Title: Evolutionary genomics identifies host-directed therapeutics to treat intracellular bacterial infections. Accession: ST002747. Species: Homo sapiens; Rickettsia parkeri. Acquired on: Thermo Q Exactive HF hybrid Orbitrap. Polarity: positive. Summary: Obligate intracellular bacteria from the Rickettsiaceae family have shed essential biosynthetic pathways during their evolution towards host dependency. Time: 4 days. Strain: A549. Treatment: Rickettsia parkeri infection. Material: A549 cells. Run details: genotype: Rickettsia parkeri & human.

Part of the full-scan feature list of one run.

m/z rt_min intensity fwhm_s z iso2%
235.0924 9.59 4.0e5 2 - -
222.6557 9.59 3.1e5 3 - -
356.5486 9.59 3.1e5 3 3 -
184.0495 9.59 2.7e5 13 - -
517.0554 9.59 2.7e5 4 - -
318.1772 9.59 2.5e5 3 - -
433.2444 9.59 2.4e5 3 - -
249.0717 9.60 2.2e6 3 1 -
206.0552 9.60 1.4e6 14 - -
603.3487 9.60 1.1e6 2 3 -
366.0964 9.60 1.0e6 2 - -
184.1186 9.60 8.8e5 7 - -
318.2023 9.60 8.0e5 3 - -
516.6553 9.60 7.7e5 3 - -
368.1428 9.60 6.3e5 10 - -
504.2947 9.60 5.8e5 3 3 -
285.6896 9.60 5.5e5 2 2 -
317.2182 9.60 5.1e5 2 - -
467.2546 9.60 4.5e5 3 - -
516.8559 9.60 4.1e5 4 - -
645.3161 9.60 3.3e5 3 - -
696.4197 9.60 2.9e5 3 3 -
304.0322 9.60 2.8e5 2 - -
755.9267 9.60 2.5e5 3 - -
152.0567 9.60 2.5e5 3 - -
547.1313 9.60 2.5e5 3 - -
552.3377 9.60 2.4e5 6 2 -
115.0866 9.61 1.6e6 3 - -
664.3399 9.61 1.1e6 3 2 -
140.1411 9.61 8.5e5 3 - -
70.0652 9.61 3.9e5 4 - -
385.7169 9.61 3.8e5 3 2 -
316.1632 9.61 3.5e5 2 - -
292.1138 9.61 3.3e5 2 - -
123.1145 9.61 3.0e5 4 - -
183.3732 9.61 2.5e5 20 - -
214.1088 9.61 2.3e5 10 - -
285.1192 9.61 1.0e6 3 - -
443.2289 9.61 3.6e5 4 3 -
666.1321 9.63 1.9e6 4 1 -
437.1336 9.63 1.4e6 3 1 -
504.2672 9.63 1.2e6 3 2 -
268.1026 9.63 5.7e5 3 - -
77.0390 9.63 4.2e5 5 - -
504.5852 9.64 2.8e6 3 3 -
260.0529 9.64 2.6e6 3 - -
756.3740 9.64 1.7e6 3 2 -
642.3552 9.64 4.3e5 3 2 -
220.0815 9.64 1.9e6 7 - -
283.0188 9.64 1.6e6 5 - -
428.5729 9.64 1.5e6 3 3 -
140.0107 9.64 8.0e5 3 - -
257.1242 9.64 7.2e5 3 - -
145.0495 9.64 6.2e5 4 - -
200.6188 9.64 4.8e5 3 - -
839.4133 9.64 4.8e5 3 - -
414.5390 9.64 4.1e5 5 3 -
127.0389 9.64 3.0e5 3 - -
221.0767 9.64 2.8e5 5 - -
734.7376 9.64 2.6e5 4 - -
734.6126 9.64 2.4e5 3 - -
65.2581 9.64 2.3e5 3 - -
521.0667 9.65 2.8e6 3 1 -
225.0158 9.65 1.6e6 3 1 -
97.0284 9.65 8.3e5 3 - -
359.0141 9.65 6.6e5 3 - -
781.0960 9.65 5.4e5 3 1 -
85.0284 9.65 5.3e5 3 - -
423.0898 9.65 5.0e5 3 - -
839.2686 9.65 3.9e5 2 - -
404.4433 9.65 2.8e5 2 - -
538.5880 9.66 2.5e6 3 3 -
279.7021 9.66 4.4e5 3 - -
543.0486 9.66 4.3e5 5 - -
404.1927 9.66 3.9e5 2 2 -
204.1342 9.66 3.7e5 3 - -
779.8987 9.66 3.4e5 2 2 -
715.3423 9.66 3.0e5 3 2 -
387.1986 9.66 2.7e5 4 - -
355.0112 9.66 2.6e5 3 - -
196.9612 9.66 2.6e5 2 - -
216.1236 9.66 9.3e5 4 2 -
666.5169 9.66 5.9e5 3 - -
431.2400 9.66 5.6e5 4 - -
715.5940 9.66 4.8e5 2 2 -
666.8026 9.66 4.4e5 2 - -
208.6526 9.66 3.3e5 9 - -
632.7300 9.66 2.8e5 3 - -
453.7487 9.66 2.8e5 3 - -
414.1606 9.66 2.6e5 3 - -
214.1016 9.67 6.7e5 17 - -
777.6013 9.67 6.1e5 2 - -
666.3727 9.67 5.4e5 2 - -
666.6594 9.67 4.8e5 2 - -
222.6557 9.67 3.9e5 4 - -
464.1926 9.67 3.4e5 2 - -
635.7347 9.67 3.0e5 2 - -
320.1086 9.68 4.2e5 4 - -
214.0308 9.68 2.5e5 14 - -
635.5338 9.68 2.4e5 3 - -
